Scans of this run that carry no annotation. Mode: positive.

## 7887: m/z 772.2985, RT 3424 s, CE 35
626.2816/57
627.3831/78
636.5120/38
637.2581/155
638.3309/40
644.3909/46
645.3951/36
723.2937/59
737.1442/40
741.3403/167
742.4126/83
755.3751/181
756.3213/1000

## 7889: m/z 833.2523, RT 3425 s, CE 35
271.0915/688
433.2086/90
519.2024/1000
585.3862/61

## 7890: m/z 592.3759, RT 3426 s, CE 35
176.9886/577
245.9242/122
260.1892/34
274.3205/45
277.2240/75
284.2241/62
291.2516/37
302.2797/677
303.3098/53
310.2563/162
328.3174/611
347.3950/58
398.4560/48
399.6781/69
400.3698/150
481.3362/62
574.4822/1000
575.5394/38

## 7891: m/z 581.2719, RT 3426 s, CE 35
409.2435/116
427.2703/265
503.4017/32
545.3190/82
562.5847/281
563.3637/1000

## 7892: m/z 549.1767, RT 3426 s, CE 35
301.2335/34
318.3405/64
323.2270/62
335.3663/266
343.2045/48
387.1353/88
395.2063/56
459.3132/32
486.9426/54
499.1808/66
503.2308/62
513.2852/270
516.5624/112
517.3669/314
530.5057/104
531.3155/1000

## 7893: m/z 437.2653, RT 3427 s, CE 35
420.3372/1000
421.2868/253

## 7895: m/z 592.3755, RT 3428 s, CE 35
177.0536/497
246.0803/63
248.1703/36
274.2285/47
277.1619/47
284.2410/64
302.2487/555
303.2549/87
310.2426/172
328.2374/556
329.3275/30
347.3679/35
398.4224/54
400.3997/158
416.4152/85
481.4720/57
574.4778/1000

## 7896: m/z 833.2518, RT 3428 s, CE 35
271.1267/716
433.1492/91
501.1434/30
519.1990/1000
585.3008/56
815.3293/42

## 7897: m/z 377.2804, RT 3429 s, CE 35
305.2441/1000
342.3264/43
359.3076/230
360.3806/57

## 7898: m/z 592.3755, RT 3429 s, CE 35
176.9762/818
178.0796/94
245.8751/181
248.1750/38
274.3267/66
277.2196/86
284.3452/76
302.2449/717
303.3379/278
304.2863/38
310.2419/215
311.3385/91
328.2764/742
329.4026/272
347.3327/67
388.4142/39
399.4006/51
400.3685/215
401.2871/56
416.4185/101
574.4888/1000
575.4677/820

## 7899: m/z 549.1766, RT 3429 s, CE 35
301.1908/36
318.1792/59
323.2023/47
335.2497/163
343.1527/68
370.2082/30
387.2249/32
395.1542/36
499.1402/67
501.0913/78
503.1934/34
513.2842/188
516.5298/64
517.4641/260
531.0798/1000

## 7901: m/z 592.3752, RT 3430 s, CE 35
177.0715/503
245.9989/102
274.3455/59
277.2004/51
284.2776/69
302.2344/590
303.2440/74
310.2666/180
328.2755/524
329.2776/32
347.2609/51
398.4464/34
400.1753/194
416.4964/85
481.4164/57
574.4641/1000

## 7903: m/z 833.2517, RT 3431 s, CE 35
271.0469/700
433.0734/87
519.1367/1000
585.2669/53

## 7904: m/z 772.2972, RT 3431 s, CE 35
283.1092/42
593.3528/73
607.2940/34
611.2922/41
624.7287/35
625.4111/110
636.3299/187
643.1857/164
697.3856/65
722.3880/239
736.2645/92
740.2793/1000
753.5872/58
754.3853/321

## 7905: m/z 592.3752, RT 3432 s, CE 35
177.0188/688
178.0686/72
245.9282/130
248.2172/43
274.3168/53
277.2251/85
284.2534/81
302.2922/688
303.2649/249
310.2393/209
311.3025/54
328.2596/646
329.3787/180
347.4002/61
398.4254/44
399.4624/68
400.3047/236
401.3723/54
416.3772/89
481.4418/55
574.4678/1000
575.4941/500

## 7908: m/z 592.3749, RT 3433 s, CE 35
176.9997/659
178.0584/77
245.8785/167
248.2290/40
260.2970/39
274.3284/48
277.2136/73
284.2253/74
291.2051/48
302.2751/754
303.2391/238
310.3076/224
328.2779/715
329.3205/202
347.3107/68
398.3489/57
400.3370/193
401.2652/61
416.3713/114
481.3755/64
574.4948/1000
575.4550/550

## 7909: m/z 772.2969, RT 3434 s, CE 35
593.3790/55
611.3643/51
625.2141/125
636.3477/86
643.1955/154
697.3788/57
718.2780/33
722.2856/306
736.3410/61
740.2982/1000
753.6808/79
754.4155/270

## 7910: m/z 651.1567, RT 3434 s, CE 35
271.0568/1000
433.1557/58
519.1451/663
565.2203/60
632.2418/159

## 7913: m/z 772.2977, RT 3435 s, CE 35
593.2276/38
611.3409/38
625.3365/89
636.3442/44
643.2902/96
697.4466/38
722.2547/237
736.3207/42
740.2346/1000
753.6995/59
754.4120/255

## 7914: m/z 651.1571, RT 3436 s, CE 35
271.0758/1000
433.1910/49
475.2384/41
519.1544/680
565.1664/79
632.2985/231

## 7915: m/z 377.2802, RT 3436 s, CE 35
300.3052/31
305.3035/1000
306.2610/257
342.2920/48
359.3289/212
360.3120/125

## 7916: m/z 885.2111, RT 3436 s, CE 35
271.1110/562
303.1594/126
323.1215/83
349.2052/59
366.9999/40
433.2145/90
519.1408/1000
615.0932/49
703.1566/150
756.3215/34
799.0959/42
866.4442/68

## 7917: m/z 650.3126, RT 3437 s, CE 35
503.3748/45
518.7690/51
520.3016/76
521.2794/51
574.4487/37
603.8275/35
632.2264/1000

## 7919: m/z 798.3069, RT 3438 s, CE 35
275.1351/78
343.2057/80
377.2625/68
453.3506/119
506.2055/48
547.3338/34
548.3799/47
576.3100/148
623.3735/101
633.3593/78
651.3051/1000
668.6771/77
669.3063/179
705.4096/31
736.2856/42
779.8887/180
780.4940/732

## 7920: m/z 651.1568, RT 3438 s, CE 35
271.0930/1000
433.1230/54
519.1494/680
565.2097/65
632.2969/337

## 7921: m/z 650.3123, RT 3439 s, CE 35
519.2995/90
520.4030/195
521.2209/59
573.8659/41
577.5509/50
618.2955/34
631.5624/169
632.4085/1000

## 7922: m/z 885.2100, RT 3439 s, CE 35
271.0591/570
303.2147/65
323.1630/84
349.1643/50
367.0788/41
433.1780/63
519.1366/1000
571.1057/32
614.9520/44
637.3309/37
703.1682/137
798.9717/44
867.1736/34

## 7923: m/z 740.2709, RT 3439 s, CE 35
433.4078/117
508.2889/45
570.2444/78
575.3031/35
592.6007/31
593.3129/362
611.2480/634
647.3061/63
665.3281/215
704.4374/37
722.2388/1000

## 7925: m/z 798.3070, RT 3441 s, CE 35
275.0958/89
343.2794/76
377.2354/41
453.2424/137
547.3134/49
548.3687/57
558.3503/33
576.3011/186
623.3758/121
633.3289/96
651.3187/1000
669.3272/205
705.2949/43
780.2628/931

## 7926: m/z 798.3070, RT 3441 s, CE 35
275.2665/82
343.2292/76
377.2422/35
453.3216/146
547.3179/40
548.3754/45
576.3021/178
623.3867/103
633.3517/82
651.3169/1000
652.3385/63
669.1935/241
705.2091/30
736.2908/32
780.2835/985
781.3365/95

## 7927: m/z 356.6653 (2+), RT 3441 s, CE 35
130.0085/396
283.6567/196
292.1528/185
319.2569/491
325.1802/289
338.3168/32
348.1685/531
405.2888/74
437.3167/78
480.2591/92
565.3987/45
583.3601/1000
584.3151/51
637.4130/48

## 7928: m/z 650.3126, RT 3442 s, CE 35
374.3311/32
400.1640/73
443.4276/30
445.2195/63
502.4567/222
503.3267/73
519.4247/235
520.3016/728
521.3500/414
574.3525/239
575.3676/142
606.5354/50
631.5925/277
632.3616/1000

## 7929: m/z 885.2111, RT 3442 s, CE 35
271.0667/568
303.1541/94
323.1174/68
349.0463/46
367.0536/31
433.1149/87
519.1279/1000
615.2895/32
637.3301/54
703.1594/114
866.6743/45

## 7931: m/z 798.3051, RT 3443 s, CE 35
275.2461/79
343.1731/86
377.1361/32
436.1916/32
453.3733/147
547.3089/42
548.4428/52
558.2944/37
576.3035/208
623.4755/113
633.3895/96
651.3237/1000
669.2693/185
705.2762/38
780.3035/883

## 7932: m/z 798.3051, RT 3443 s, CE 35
275.1934/87
343.2035/82
377.1077/32
453.3364/140
547.4026/39
548.3321/37
576.3141/184
623.4028/100
633.3649/84
651.3485/1000
652.2913/45
669.2507/222
780.3171/937
781.3077/58

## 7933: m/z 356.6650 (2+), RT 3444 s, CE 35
129.9350/359
283.6353/166
292.1873/154
319.2843/478
325.2009/297
348.1486/528
405.3459/62
437.3415/78
480.2335/94
565.3701/35
583.3420/1000
637.2798/36

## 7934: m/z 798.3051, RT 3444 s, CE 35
275.2148/76
276.2084/68
343.1411/90
453.2056/88
454.3107/123
455.3064/79
549.4296/59
576.3012/68
577.3355/159
578.3033/125
624.3877/91
625.4308/73
634.3498/84
635.3887/92
651.3290/203
652.3339/1000
653.3234/791
669.3953/71
670.2703/217
671.3257/181
781.3513/946
782.4317/939

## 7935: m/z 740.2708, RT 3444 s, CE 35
433.3047/155
443.1960/43
508.3749/51
570.3265/90
593.3023/302
610.7353/106
611.4380/597
647.3408/42
665.3492/196
722.3283/1000

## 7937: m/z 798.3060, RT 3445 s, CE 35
275.2944/86
343.1951/78
436.2253/30
453.2993/152
547.3037/52
548.3293/41
576.3445/198
623.3964/98
633.3525/88
651.3358/1000
652.3033/48
669.2563/234
780.3137/950
781.3154/67

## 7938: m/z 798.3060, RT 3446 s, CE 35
275.1878/78
343.2221/92
453.2276/68
454.2542/118
455.3342/115
548.2817/56
549.3316/61
576.4305/63
577.3022/153
578.3635/187
624.3318/98
625.4171/99
634.3917/86
635.4099/91
651.4549/209
652.3281/708
653.2981/828
669.5523/51
670.3671/164
671.3787/133
781.3184/781
782.3528/1000

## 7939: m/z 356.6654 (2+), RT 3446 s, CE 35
129.9409/382
283.6561/191
292.1857/155
310.2166/40
319.2188/472
325.1595/284
338.2835/36
348.1733/495
405.4001/61
437.3371/84
480.3675/88
565.3863/34
583.3823/1000
637.3537/39

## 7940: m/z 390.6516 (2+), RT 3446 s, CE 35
129.9820/119
144.9702/50
199.0435/46
241.2418/56
275.1516/110
288.7237/62
317.3612/106
326.2669/867
339.2107/153
343.9770/49
353.1969/300
359.1816/127
362.2084/54
367.9579/86
372.5022/58
373.3719/351
377.0455/47
381.8752/1000
507.3498/81
576.2786/114
651.2807/249
705.3251/187

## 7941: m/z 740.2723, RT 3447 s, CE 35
433.2980/98
443.2473/39
508.2699/37
570.3130/110
593.2857/244
611.2667/585
665.4076/192
704.3961/32
722.2768/1000

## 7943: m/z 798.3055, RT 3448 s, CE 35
275.1764/50
276.1714/33
343.1895/77
453.3531/54
454.3239/74
455.2955/122
549.3344/51
550.3188/44
577.3868/86
578.3813/155
624.3519/59
625.3345/107
634.3452/38
635.3369/80
651.5469/150
652.4865/504
653.3327/724
670.2812/98
671.3111/189
738.5423/34
781.2900/345
782.3162/1000

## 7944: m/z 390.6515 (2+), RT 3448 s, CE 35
130.0296/129
241.2428/67
275.1907/138
288.6317/59
309.2862/55
317.3117/156
326.1887/814
326.8437/74
330.3839/51
339.1509/159
344.4000/52
353.1515/394
359.3253/177
372.4952/57
373.3609/251
376.9489/61
381.8817/1000
506.2278/55
507.3229/83
576.2943/115
651.3802/332
705.3345/160

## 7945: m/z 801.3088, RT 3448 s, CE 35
275.0735/64
343.2055/99
344.2395/51
454.2725/50
455.2365/162
456.2339/69
550.2662/64
577.2480/73
578.3101/206
579.2893/120
625.4106/99
626.4669/83
635.3710/101
636.3489/79
651.4877/64
652.6045/264
653.3658/936
654.3223/684
671.2228/234
672.3364/144
782.3511/1000
783.3620/963

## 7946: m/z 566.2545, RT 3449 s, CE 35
271.0868/173
272.2202/30
388.3751/119
419.2385/52
420.2504/30
433.1215/92
437.3328/51
473.2626/38
491.3801/44
492.7596/74
504.3435/134
548.3222/1000

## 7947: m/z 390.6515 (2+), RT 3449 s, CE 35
130.0071/170
241.2260/73
275.1497/96
288.6205/62
317.5046/130
326.2657/1000
339.3416/216
344.3782/66
353.3197/608
359.1920/101
367.9787/70
372.7453/57
373.4717/138
376.9743/85
381.7464/797
382.3658/239
507.2851/96
576.2917/117
633.3472/55
651.3139/284
652.2734/57
705.2294/266

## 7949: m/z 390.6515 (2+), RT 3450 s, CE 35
130.0079/118
241.1440/46
275.1797/94
317.5251/150
326.2605/808
339.2047/95
344.2574/79
353.2394/360
359.2960/152
367.9485/52
372.6169/66
373.4048/269
374.3279/50
376.8871/49
381.8795/1000
507.3678/52
576.2354/97
633.3729/50
651.3498/267
652.4033/59
705.2735/147
706.4498/44

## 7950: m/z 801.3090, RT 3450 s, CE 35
275.1576/59
276.1855/67
343.1843/92
454.2820/56
455.2742/134
456.3444/67
578.2601/247
579.3735/122
624.3631/58
625.3809/107
626.2957/97
635.3839/106
636.3466/104
651.3294/83
652.4343/255
653.3348/1000
654.2956/700
670.3958/74
671.2858/198
672.3432/166
782.3677/995
783.4135/806

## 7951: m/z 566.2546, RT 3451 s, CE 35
271.0933/135
272.1429/39
388.2662/99
401.2574/33
419.3339/53
420.2888/31
433.0881/92
437.2169/47
473.1620/45
491.4420/32
492.8003/57
504.3217/109
548.2897/1000

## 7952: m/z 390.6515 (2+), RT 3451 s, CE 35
130.0087/136
241.1583/61
275.2897/105
288.7079/51
309.3326/46
317.3474/159
326.3359/1000
330.4888/50
339.3792/187
353.2864/558
359.3616/149
373.1688/164
374.0628/58
376.9975/69
381.7918/700
382.4524/341
507.2864/66
576.2643/101
651.3411/243
652.3552/65
705.2697/240
706.3323/72

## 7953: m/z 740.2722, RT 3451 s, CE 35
433.3419/50
570.2753/46
593.3122/137
594.4069/47
611.3228/331
612.3405/98
665.2995/115
666.4078/39
722.3109/1000
723.3394/107

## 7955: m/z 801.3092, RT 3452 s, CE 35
275.2579/64
276.2480/52
343.2587/73
344.2706/50
455.2791/136
456.2603/80
549.4113/56
550.4172/55
577.4117/51
578.3290/165
579.2576/109
625.3745/100
626.3252/72
635.3962/100
636.3661/76
652.4446/202
653.3433/953
654.3027/609
671.3093/226
672.3597/135
782.3561/1000
783.4006/786

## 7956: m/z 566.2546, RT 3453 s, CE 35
271.1358/142
272.1676/49
388.2893/111
401.2780/34
419.2669/61
433.1458/79
437.2837/38
473.3663/38
491.3309/41
492.7912/51
504.3343/109
548.2983/1000
557.2987/33

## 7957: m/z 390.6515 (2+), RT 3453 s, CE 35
129.9228/174
241.1643/63
274.2511/59
275.1507/133
288.7067/60
317.2348/111
326.3195/1000
339.1715/158
344.3593/58
353.2727/625
359.1881/120
373.4167/166
376.9539/68
381.6785/784
382.3353/313
506.2569/55
507.2890/78
576.2174/123
633.3519/60
651.2849/309
652.3980/67
705.2457/237

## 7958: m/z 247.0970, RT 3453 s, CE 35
174.9707/312
229.0928/1000

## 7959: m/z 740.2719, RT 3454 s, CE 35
433.3239/46
570.2629/34
593.3366/90
594.3673/42
611.2990/230
612.3946/55
665.3417/72
722.3423/1000
723.3734/96

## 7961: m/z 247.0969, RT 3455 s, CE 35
175.0369/342
229.0731/1000

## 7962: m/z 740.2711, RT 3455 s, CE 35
433.2383/31
570.2350/32
593.3232/92
594.3498/39
611.3091/210
612.2991/51
665.3204/52
722.3298/1000
723.3229/86

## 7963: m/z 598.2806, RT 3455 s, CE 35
259.2971/53
274.0785/91
291.1985/491
307.2359/38
308.1808/79
323.1701/76
341.1294/33
359.0914/49
366.2108/104
419.3961/93
420.3600/67
436.7455/37
437.3829/69
451.2660/954
469.2524/823
505.3208/45
523.4001/185
548.3732/129
562.5825/51
565.7414/36
566.4057/216
580.2497/1000

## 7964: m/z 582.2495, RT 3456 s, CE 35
262.2184/73
274.1233/156
291.2901/45
307.2789/38
309.2601/150
340.3845/37
391.4148/213
392.3217/57
409.2780/104
417.4304/39
427.2635/254
435.2488/473
440.0463/40
453.2225/343
489.3993/46
507.4396/184
532.2850/134
546.3985/69
550.3433/150
563.4617/353
564.3192/1000
565.4045/127

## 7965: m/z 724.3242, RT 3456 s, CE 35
271.0017/37
308.1666/48
399.8173/34
415.3347/567
416.2985/1000
417.2835/973
520.3873/31
524.2654/32
561.6152/45
577.4838/43
594.3204/169
595.3255/133
648.5947/51
651.6332/34
679.3643/497
680.3649/261
692.4064/36
705.3372/168
706.3533/408
714.7156/43

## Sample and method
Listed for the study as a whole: Petroselinum crispum, blank sample
Instrument: LTQ-FT (Thermo Fisher Scientific)
Sample: cultivar: Paramount; tissue: root; organism: Petroselinum crispum; treatment: cultivation shelf grown
Dataset: LC-MS analysis of parsley
